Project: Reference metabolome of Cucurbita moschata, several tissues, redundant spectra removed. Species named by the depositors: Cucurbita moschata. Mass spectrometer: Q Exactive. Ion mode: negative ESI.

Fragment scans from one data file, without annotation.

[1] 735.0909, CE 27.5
{59.012, 90} / {71.012, 78} / {73.028, 73} / {313.989, 477} / {329.012, 736} / {347.023, 91} / {655.134, 999} / {656.137, 149} / {675.482, 261} / {735.090, 122}

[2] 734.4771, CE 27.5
{59.012, 55} / {78.958, 240} / {152.995, 192} / {217.003, 41} / {277.217, 999} / {278.221, 65} / {734.477, 310}

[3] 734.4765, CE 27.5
{78.958, 157} / {152.995, 116} / {247.134, 47} / {277.217, 999} / {278.222, 64} / {462.172, 43} / {612.308, 45} / {734.475, 375}

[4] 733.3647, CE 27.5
{59.013, 999} / {71.013, 735} / {73.028, 178} / {85.028, 305} / {89.023, 270} / {101.023, 363} / {113.023, 341} / {629.354, 938} / {647.364, 796} / {689.376, 180}

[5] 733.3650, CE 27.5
{59.013, 999} / {71.013, 682} / {85.028, 308} / {89.023, 255} / {101.023, 369} / {113.023, 376} / {485.313, 157} / {629.354, 950} / {630.357, 209} / {647.365, 860}

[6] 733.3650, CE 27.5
{59.013, 999} / {71.013, 803} / {73.028, 210} / {85.028, 361} / {89.023, 327} / {101.023, 399} / {113.023, 361} / {629.354, 832} / {647.365, 835} / {689.376, 168}

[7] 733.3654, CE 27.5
{59.012, 501} / {71.013, 952} / {109.065, 275} / {171.102, 226} / {207.102, 757} / {209.118, 450} / {211.133, 999} / {225.113, 551} / {253.093, 178} / {461.202, 188}

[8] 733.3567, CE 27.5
{59.013, 389} / {61.987, 639} / {71.012, 645} / {78.958, 407} / {171.102, 999} / {207.102, 456} / {209.117, 312} / {211.133, 760} / {289.182, 336} / {733.358, 704}

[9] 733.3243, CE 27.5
{93.033, 122} / {120.081, 465} / {122.060, 480} / {136.076, 482} / {190.050, 345} / {226.123, 347} / {287.140, 145} / {339.135, 999} / {393.182, 102} / {598.256, 109}

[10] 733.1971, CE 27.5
{59.012, 211} / {71.013, 267} / {83.013, 155} / {101.023, 159} / {147.042, 156} / {183.027, 476} / {291.085, 262} / {335.075, 383} / {351.106, 999} / {353.085, 352}

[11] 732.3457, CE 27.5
{59.013, 35} / {183.011, 38} / {197.027, 239} / {325.184, 999} / {326.187, 102}

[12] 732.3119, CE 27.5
{59.012, 45} / {61.987, 46} / {68.024, 672} / {83.049, 49} / {126.995, 999} / {209.118, 795} / {210.121, 51} / {227.128, 352} / {403.116, 102} / {472.148, 44}

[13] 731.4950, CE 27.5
{78.958, 56} / {85.028, 34} / {96.959, 39} / {121.028, 48} / {171.102, 55} / {183.138, 38} / {211.133, 120} / {229.144, 139} / {327.218, 999} / {328.221, 53}

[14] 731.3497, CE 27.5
{59.013, 999} / {71.013, 585} / {85.028, 265} / {89.023, 278} / {101.023, 296} / {113.023, 340} / {119.034, 117} / {483.296, 111} / {627.338, 711} / {645.349, 580}

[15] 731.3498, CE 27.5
{59.013, 999} / {71.013, 585} / {85.028, 205} / {89.023, 472} / {101.023, 334} / {113.023, 358} / {119.034, 204} / {179.055, 108} / {627.338, 430} / {645.349, 460}

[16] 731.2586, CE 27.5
{69.883, 350} / {74.024, 199} / {78.958, 248} / {99.056, 153} / {128.034, 524} / {143.045, 451} / {209.118, 999} / {306.077, 499} / {424.174, 909} / {731.259, 470}

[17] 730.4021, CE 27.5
{61.987, 999} / {171.102, 112} / {172.105, 62} / {278.221, 49}

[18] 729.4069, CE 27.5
{59.013, 999} / {71.012, 131} / {85.028, 100} / {96.959, 52} / {101.023, 83} / {113.023, 53} / {136.052, 173} / {165.091, 110} / {315.182, 73} / {481.354, 263}

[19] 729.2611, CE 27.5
{122.036, 50} / {135.044, 370} / {174.068, 66} / {245.155, 73} / {257.154, 49} / {274.157, 188} / {275.165, 999} / {276.168, 77} / {419.208, 64} / {479.228, 201}

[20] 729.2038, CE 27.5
{93.033, 55} / {121.029, 81} / {255.030, 70} / {271.061, 327} / {377.066, 367} / {405.061, 940} / {406.067, 172} / {420.085, 472} / {421.092, 331} / {729.203, 999}

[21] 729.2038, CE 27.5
{96.959, 51} / {175.003, 52} / {255.029, 57} / {271.061, 109} / {377.067, 444} / {405.061, 785} / {406.067, 153} / {420.085, 436} / {421.092, 322} / {729.203, 999}

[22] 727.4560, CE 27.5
{73.907, 49} / {78.958, 999} / {96.968, 111} / {152.995, 985} / {433.235, 419} / {471.308, 59}

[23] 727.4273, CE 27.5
{59.013, 371} / {71.012, 43} / {151.112, 37} / {169.123, 336} / {171.102, 855} / {231.124, 42} / {253.092, 38} / {277.217, 309} / {709.416, 47} / {727.427, 999}

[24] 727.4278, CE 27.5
{59.012, 185} / {171.102, 999} / {172.105, 44} / {253.092, 57} / {277.217, 669} / {278.220, 58} / {405.222, 64}

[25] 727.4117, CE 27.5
{59.013, 343} / {71.013, 322} / {78.958, 137} / {89.023, 212} / {101.023, 223} / {113.023, 102} / {235.082, 119} / {269.249, 737} / {397.135, 999} / {415.146, 318}

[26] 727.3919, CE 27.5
{59.013, 259} / {96.959, 80} / {136.052, 621} / {150.068, 72} / {165.091, 732} / {313.239, 252} / {461.328, 96} / {479.338, 410} / {683.401, 999} / {684.404, 179}

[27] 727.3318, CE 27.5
{59.013, 258} / {71.013, 115} / {75.007, 74} / {78.958, 85} / {89.023, 103} / {101.023, 103} / {293.212, 999} / {397.135, 298} / {415.145, 352} / {727.334, 349}

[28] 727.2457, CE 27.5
{119.049, 941} / {120.053, 33} / {163.039, 999} / {164.043, 34} / {325.092, 106}

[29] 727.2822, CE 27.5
{59.013, 306} / {71.013, 205} / {89.023, 141} / {101.023, 102} / {138.031, 130} / {153.055, 999} / {187.112, 208} / {205.123, 77} / {547.218, 388} / {727.280, 126}

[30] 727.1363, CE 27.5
{57.033, 104} / {71.012, 74} / {85.028, 901} / {87.007, 67} / {129.019, 68} / {147.029, 78} / {191.019, 430} / {209.030, 999} / {355.067, 114} / {371.062, 71}

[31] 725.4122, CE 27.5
{59.013, 71} / {71.013, 67} / {78.958, 135} / {152.995, 199} / {171.102, 152} / {185.118, 999} / {277.217, 312} / {471.164, 124} / {707.377, 157} / {725.411, 777}

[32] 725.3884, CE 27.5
{78.958, 959} / {96.969, 188} / {152.995, 317} / {171.102, 664} / {223.001, 69} / {241.012, 334} / {255.233, 504} / {391.226, 116} / {553.278, 64} / {725.388, 999}

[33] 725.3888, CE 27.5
{78.958, 999} / {96.968, 143} / {152.995, 398} / {171.102, 489} / {241.012, 187} / {255.232, 433} / {295.227, 109} / {431.220, 101} / {553.276, 89} / {725.384, 619}

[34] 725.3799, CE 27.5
{78.958, 259} / {79.956, 103} / {80.964, 565} / {94.980, 134} / {164.986, 109} / {171.102, 201} / {225.007, 162} / {241.012, 93} / {255.233, 173} / {725.380, 999}

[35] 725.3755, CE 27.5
{59.013, 194} / {195.138, 110} / {197.118, 239} / {205.123, 84} / {223.133, 999} / {224.137, 53} / {253.093, 75} / {291.195, 37} / {309.207, 67} / {459.224, 149}

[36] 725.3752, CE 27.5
{59.013, 233} / {195.138, 109} / {197.118, 483} / {205.123, 103} / {223.133, 999} / {224.137, 57} / {253.093, 111} / {291.196, 45} / {309.207, 157} / {459.224, 145}

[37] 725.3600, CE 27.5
{59.013, 156} / {71.013, 53} / {72.992, 37} / {75.007, 999} / {85.028, 37} / {117.018, 38} / {133.050, 135} / {327.217, 91} / {431.263, 51} / {489.273, 36}

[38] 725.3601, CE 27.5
{59.013, 104} / {75.007, 999} / {117.018, 33} / {133.050, 90} / {431.266, 43} / {489.270, 34} / {549.291, 34}

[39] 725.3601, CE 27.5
{59.013, 80} / {71.013, 77} / {78.958, 71} / {96.959, 162} / {171.102, 108} / {211.133, 156} / {229.144, 124} / {327.217, 999} / {328.221, 70} / {415.145, 236}

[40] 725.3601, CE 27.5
{59.013, 80} / {71.013, 77} / {78.958, 71} / {96.959, 162} / {171.102, 108} / {211.133, 156} / {229.144, 124} / {327.217, 999} / {328.221, 70} / {415.145, 236}

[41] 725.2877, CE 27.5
{59.013, 416} / {71.013, 257} / {89.023, 253} / {101.023, 186} / {113.023, 120} / {115.039, 112} / {119.034, 124} / {295.104, 434} / {323.135, 999} / {324.137, 101}

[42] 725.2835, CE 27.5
{122.060, 637} / {152.071, 999} / {253.098, 403} / {347.140, 168} / {417.170, 134} / {418.177, 703} / {419.182, 153} / {512.219, 368} / {618.232, 145} / {681.291, 385}

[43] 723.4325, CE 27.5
{78.958, 449} / {152.995, 471} / {165.127, 103} / {183.138, 514} / {209.118, 990} / {227.128, 156} / {253.218, 168} / {277.217, 908} / {487.195, 619} / {723.423, 999}

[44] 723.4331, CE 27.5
{59.012, 64} / {183.138, 62} / {209.118, 602} / {211.133, 999} / {212.137, 58} / {227.128, 56} / {253.093, 170} / {277.217, 286} / {293.212, 537} / {294.216, 52}

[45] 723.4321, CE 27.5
{59.012, 46} / {71.012, 36} / {83.049, 39} / {163.112, 37} / {209.118, 999} / {210.121, 56} / {227.128, 115} / {253.093, 93} / {277.217, 804} / {278.221, 72}

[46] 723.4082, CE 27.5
{61.987, 193} / {78.958, 363} / {152.995, 470} / {209.118, 999} / {227.128, 155} / {253.217, 178} / {277.217, 154} / {455.168, 99} / {487.195, 730} / {723.409, 522}

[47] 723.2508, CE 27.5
{59.013, 207} / {71.013, 129} / {89.023, 149} / {101.023, 86} / {117.033, 263} / {145.029, 999} / {231.102, 244} / {309.119, 275} / {455.156, 419} / {723.250, 139}

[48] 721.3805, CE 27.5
{59.013, 585} / {72.992, 112} / {75.007, 113} / {133.050, 999} / {207.102, 88} / {225.113, 57} / {277.217, 148}

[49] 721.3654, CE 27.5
{99.008, 176} / {181.123, 197} / {199.133, 262} / {207.102, 365} / {209.118, 790} / {225.113, 699} / {243.123, 186} / {689.339, 999} / {690.343, 148} / {721.368, 330}

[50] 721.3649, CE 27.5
{99.008, 209} / {163.112, 163} / {181.123, 206} / {199.133, 118} / {207.102, 260} / {209.118, 430} / {225.113, 377} / {243.123, 237} / {689.339, 999} / {690.341, 148}

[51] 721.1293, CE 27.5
{96.959, 999}

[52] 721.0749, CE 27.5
{71.012, 52} / {151.003, 91} / {287.003, 51} / {313.989, 77} / {314.997, 999} / {316.000, 75} / {333.006, 70} / {641.118, 770} / {642.120, 82} / {721.078, 83}

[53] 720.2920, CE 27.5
{93.033, 750} / {122.060, 681} / {152.071, 999} / {371.139, 227} / {415.129, 182} / {508.185, 163} / {613.243, 945} / {614.247, 163} / {688.266, 365} / {720.292, 946}

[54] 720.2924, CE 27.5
{93.033, 492} / {120.081, 242} / {122.060, 166} / {152.071, 721} / {190.050, 403} / {226.124, 145} / {355.130, 999} / {582.224, 171} / {614.251, 218} / {720.292, 184}

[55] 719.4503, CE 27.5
{78.958, 999} / {96.968, 80} / {152.995, 495} / {171.102, 65} / {255.233, 683} / {256.234, 52} / {327.217, 51} / {391.226, 150} / {463.210, 69} / {719.450, 444}

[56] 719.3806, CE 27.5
{59.013, 212} / {71.013, 275} / {73.028, 149} / {101.023, 117} / {249.092, 371} / {273.223, 150} / {277.217, 999} / {291.233, 912} / {301.218, 118} / {319.228, 336}

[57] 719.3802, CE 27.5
{121.028, 999} / {277.217, 31} / {297.113, 500} / {298.117, 37}

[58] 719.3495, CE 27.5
{59.012, 102} / {71.013, 89} / {83.049, 79} / {96.959, 106} / {179.107, 99} / {197.118, 871} / {209.118, 736} / {687.323, 999} / {688.332, 148} / {719.358, 228}

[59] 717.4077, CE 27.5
{59.012, 78} / {71.013, 57} / {85.028, 65} / {171.102, 999} / {211.133, 74} / {229.144, 54} / {235.082, 93} / {253.093, 154} / {309.207, 100} / {327.218, 450}

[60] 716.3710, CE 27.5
{61.987, 999}

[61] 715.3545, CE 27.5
{59.013, 999} / {71.013, 619} / {85.028, 330} / {89.023, 185} / {96.959, 353} / {101.023, 333} / {113.023, 294} / {171.102, 180} / {611.344, 668} / {629.353, 617}

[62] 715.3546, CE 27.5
{59.012, 999} / {71.013, 577} / {73.028, 126} / {85.028, 289} / {89.023, 250} / {101.023, 322} / {113.023, 297} / {611.343, 753} / {612.346, 141} / {629.354, 699}

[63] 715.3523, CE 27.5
{59.012, 91} / {78.958, 87} / {87.055, 98} / {89.023, 116} / {128.034, 999} / {129.066, 135} / {370.162, 133} / {671.325, 814} / {672.330, 120} / {715.350, 325}

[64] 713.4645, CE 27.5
{59.013, 999} / {78.958, 49} / {149.096, 65} / {152.995, 33} / {255.234, 34} / {605.425, 40} / {653.442, 70}

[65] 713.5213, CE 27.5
{78.958, 124} / {141.128, 69} / {152.995, 57} / {159.102, 51} / {241.012, 32} / {249.222, 89} / {255.234, 69} / {277.217, 32} / {295.228, 999} / {296.232, 78}

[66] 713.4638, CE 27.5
{59.013, 999} / {149.096, 57} / {653.442, 43}

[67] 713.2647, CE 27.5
{59.013, 100} / {135.044, 643} / {136.052, 83} / {164.047, 81} / {174.068, 233} / {258.162, 999} / {259.170, 949} / {260.173, 86} / {273.150, 129} / {463.233, 569}

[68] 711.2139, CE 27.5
{59.012, 999} / {71.012, 36} / {269.103, 48}

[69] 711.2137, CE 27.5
{59.013, 999} / {71.012, 32} / {269.103, 148} / {311.114, 63}

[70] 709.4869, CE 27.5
{78.958, 519} / {81.033, 304} / {83.049, 977} / {152.995, 348} / {225.160, 441} / {229.144, 320} / {673.466, 578} / {675.481, 621} / {676.483, 450} / {691.477, 999}

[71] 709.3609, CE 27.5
{75.007, 220} / {103.919, 72} / {165.128, 180} / {239.074, 77} / {265.053, 289} / {283.064, 622} / {311.059, 112} / {381.137, 999} / {382.139, 73} / {413.127, 109}

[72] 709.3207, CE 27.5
{59.013, 999} / {71.013, 79} / {96.959, 136} / {183.138, 92} / {197.118, 83} / {199.097, 243} / {207.102, 141} / {211.133, 767} / {253.093, 107} / {397.135, 78}

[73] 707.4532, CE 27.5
{59.013, 999}

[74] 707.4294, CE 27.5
{78.958, 999} / {152.995, 743} / {275.199, 127} / {277.217, 791} / {293.212, 258} / {413.209, 327} / {429.204, 368} / {431.219, 148} / {447.211, 104} / {707.432, 374}

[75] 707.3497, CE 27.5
{59.013, 215} / {71.013, 178} / {89.023, 176} / {101.023, 149} / {171.102, 160} / {251.165, 164} / {291.197, 309} / {309.207, 999} / {397.135, 327} / {415.146, 293}

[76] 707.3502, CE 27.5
{59.013, 239} / {71.013, 207} / {89.023, 189} / {101.023, 160} / {171.102, 137} / {251.165, 179} / {291.197, 326} / {309.207, 999} / {397.135, 309} / {415.146, 279}

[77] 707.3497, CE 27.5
{59.012, 292} / {71.013, 247} / {89.023, 230} / {97.028, 121} / {101.023, 197} / {291.197, 410} / {309.207, 999} / {310.211, 96} / {397.135, 389} / {415.145, 369}

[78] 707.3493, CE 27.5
{59.013, 272} / {71.013, 238} / {89.023, 206} / {101.023, 175} / {133.050, 217} / {197.118, 273} / {291.197, 201} / {309.207, 999} / {397.135, 252} / {415.146, 346}

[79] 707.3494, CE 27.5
{59.013, 283} / {71.013, 241} / {89.023, 206} / {101.023, 163} / {197.118, 351} / {291.197, 190} / {309.207, 999} / {310.211, 109} / {397.135, 269} / {415.146, 332}

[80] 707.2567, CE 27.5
{96.959, 416} / {122.060, 759} / {152.071, 999} / {209.118, 261} / {295.109, 238} / {334.117, 559} / {355.130, 293} / {460.187, 579} / {504.177, 283} / {674.257, 433}

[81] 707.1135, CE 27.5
{96.959, 999}

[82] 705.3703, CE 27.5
{59.013, 134} / {71.013, 150} / {73.028, 56} / {101.023, 129} / {161.045, 71} / {169.122, 68} / {171.102, 71} / {209.118, 999} / {227.128, 146} / {253.093, 81}

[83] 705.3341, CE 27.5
{59.013, 286} / {65.038, 403} / {97.065, 354} / {121.065, 571} / {125.096, 322} / {185.118, 508} / {235.134, 603} / {307.192, 999} / {397.135, 361} / {415.146, 326}

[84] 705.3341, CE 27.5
{65.038, 380} / {89.023, 260} / {97.065, 328} / {121.065, 521} / {125.096, 275} / {185.118, 474} / {235.134, 564} / {307.192, 999} / {397.135, 319} / {415.146, 317}

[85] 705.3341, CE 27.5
{59.013, 467} / {71.013, 441} / {89.023, 400} / {101.023, 334} / {209.118, 302} / {245.191, 207} / {289.181, 918} / {307.191, 999} / {397.135, 447} / {415.146, 419}

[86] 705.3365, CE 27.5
{59.013, 529} / {71.013, 512} / {89.023, 420} / {101.023, 378} / {183.138, 508} / {209.118, 952} / {289.181, 701} / {307.191, 999} / {397.135, 454} / {673.344, 679}

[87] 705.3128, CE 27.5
{70.883, 43} / {74.023, 54} / {127.112, 46} / {163.112, 56} / {201.113, 959} / {202.117, 60} / {209.118, 999} / {227.129, 385} / {245.093, 147} / {245.139, 365}

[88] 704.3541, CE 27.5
{68.024, 999} / {126.995, 174} / {151.990, 55} / {208.028, 462} / {252.018, 332}

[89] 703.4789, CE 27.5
{59.013, 999} / {195.138, 32} / {293.212, 257}

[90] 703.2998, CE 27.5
{71.013, 119} / {78.985, 68} / {79.956, 170} / {80.964, 905} / {94.980, 196} / {134.975, 65} / {152.985, 67} / {164.985, 142} / {225.007, 228} / {703.300, 999}

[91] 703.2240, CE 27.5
{93.033, 268} / {119.049, 212} / {139.039, 144} / {167.034, 203} / {189.055, 256} / {327.088, 144} / {357.098, 161} / {583.182, 922} / {584.185, 148} / {703.224, 999}

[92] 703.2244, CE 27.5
{93.033, 279} / {119.049, 220} / {123.044, 151} / {139.039, 166} / {167.034, 213} / {189.055, 257} / {315.087, 122} / {357.098, 141} / {583.182, 913} / {703.224, 999}

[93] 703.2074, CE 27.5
{71.013, 162} / {79.956, 173} / {80.964, 999} / {94.980, 204} / {225.007, 202} / {255.114, 214} / {434.172, 157} / {627.193, 368} / {671.183, 191} / {703.204, 163}

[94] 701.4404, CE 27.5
{78.958, 999} / {96.969, 84} / {152.995, 541} / {255.233, 949} / {256.236, 75} / {309.207, 73} / {391.225, 289} / {409.236, 134} / {445.200, 79} / {701.438, 350}

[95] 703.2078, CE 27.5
{255.114, 651} / {265.098, 415} / {267.114, 440} / {311.104, 285} / {434.171, 470} / {468.160, 430} / {583.202, 247} / {627.191, 999} / {671.181, 603} / {703.206, 723}

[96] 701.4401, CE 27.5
{78.958, 997} / {96.968, 85} / {152.995, 687} / {255.233, 999} / {256.236, 97} / {309.207, 84} / {391.225, 294} / {409.234, 95} / {445.201, 134} / {701.439, 301}

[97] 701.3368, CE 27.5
{87.055, 208} / {102.055, 327} / {128.034, 999} / {129.066, 425} / {146.045, 164} / {166.087, 212} / {183.113, 178} / {227.104, 244} / {657.310, 732} / {701.337, 805}

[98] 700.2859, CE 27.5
{59.013, 34} / {68.024, 679} / {71.013, 44} / {83.049, 36} / {89.023, 34} / {126.995, 999} / {209.118, 568} / {210.121, 34} / {227.128, 193} / {403.116, 79}

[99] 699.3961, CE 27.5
{111.080, 36} / {171.102, 999} / {172.105, 33} / {197.118, 165} / {235.082, 39} / {253.093, 107} / {291.196, 155} / {309.207, 308}

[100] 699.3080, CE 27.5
{59.013, 999} / {71.013, 63} / {73.028, 32} / {85.028, 40} / {101.023, 73} / {263.150, 127} / {305.161, 33}

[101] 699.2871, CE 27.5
{59.013, 568} / {71.013, 320} / {101.023, 190} / {135.044, 238} / {189.091, 238} / {274.157, 169} / {433.223, 383} / {436.210, 186} / {451.233, 687} / {493.244, 999}

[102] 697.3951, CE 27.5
{121.028, 999} / {255.233, 37} / {297.113, 555} / {298.117, 41}

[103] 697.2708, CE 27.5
{59.013, 301} / {71.013, 142} / {89.023, 118} / {101.023, 69} / {123.044, 999} / {161.133, 69} / {187.112, 178} / {205.123, 83} / {517.208, 443} / {697.271, 166}

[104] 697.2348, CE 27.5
{59.013, 188} / {71.012, 155} / {89.023, 146} / {123.044, 126} / {129.055, 999} / {137.023, 192} / {281.067, 181} / {309.119, 130} / {405.119, 249} / {517.171, 302}

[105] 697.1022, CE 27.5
{72.992, 60} / {85.028, 190} / {111.008, 999} / {119.049, 48} / {129.018, 59} / {154.998, 155} / {173.008, 770} / {191.019, 144} / {194.991, 142} / {337.056, 178}

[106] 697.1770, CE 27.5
{59.013, 999} / {171.102, 105} / {289.181, 54}

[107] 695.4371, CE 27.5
{59.013, 999} / {71.013, 117} / {73.028, 32} / {85.028, 52} / {101.023, 72} / {113.023, 54} / {161.045, 116} / {635.414, 48}

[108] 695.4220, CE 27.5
{59.012, 879} / {71.013, 495} / {73.028, 135} / {85.028, 356} / {101.023, 337} / {113.023, 261} / {635.401, 999} / {636.404, 152} / {653.411, 734} / {654.415, 119}

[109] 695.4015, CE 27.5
{59.013, 999} / {71.013, 213} / {85.028, 71} / {89.023, 165} / {101.023, 150} / {113.023, 86} / {119.034, 73} / {617.370, 680} / {618.373, 99} / {635.380, 252}

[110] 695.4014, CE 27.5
{59.013, 999} / {71.013, 181} / {85.028, 96} / {101.023, 128} / {113.023, 64} / {161.045, 69} / {587.359, 123} / {617.370, 58} / {635.380, 444} / {636.380, 89}

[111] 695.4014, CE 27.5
{59.013, 999} / {71.013, 346} / {89.023, 379} / {101.023, 232} / {113.023, 148} / {119.034, 162} / {617.370, 500} / {618.373, 110} / {635.380, 513} / {636.383, 108}

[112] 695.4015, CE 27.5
{59.012, 999} / {71.013, 306} / {85.028, 132} / {89.023, 250} / {101.023, 280} / {113.023, 159} / {119.034, 193} / {357.156, 259} / {635.380, 900} / {636.385, 172}

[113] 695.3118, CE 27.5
{59.012, 999} / {78.958, 115} / {80.964, 35} / {695.308, 386}

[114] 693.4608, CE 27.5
{59.013, 999} / {71.012, 242} / {78.958, 239} / {89.023, 134} / {101.023, 157} / {171.102, 171} / {309.207, 425} / {399.139, 130} / {633.367, 383} / {634.381, 117}

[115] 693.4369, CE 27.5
{57.033, 37} / {59.013, 999} / {61.987, 34} / {78.958, 88} / {150.068, 33} / {281.192, 58} / {325.217, 358} / {342.220, 68} / {343.228, 351} / {344.231, 40}

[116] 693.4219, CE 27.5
{59.013, 999} / {71.013, 144} / {78.958, 68} / {85.028, 47} / {89.023, 47} / {101.023, 114} / {113.023, 72} / {152.995, 67} / {161.045, 114} / {633.391, 45}

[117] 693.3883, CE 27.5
{59.013, 999} / {71.013, 173} / {78.958, 669} / {96.959, 190} / {152.995, 195} / {179.891, 153} / {180.899, 157} / {196.894, 187} / {589.375, 595} / {633.365, 571}

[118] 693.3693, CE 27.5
{59.013, 253} / {71.013, 149} / {89.023, 125} / {101.023, 104} / {195.138, 120} / {277.217, 159} / {295.228, 999} / {296.232, 75} / {397.135, 229} / {415.146, 197}
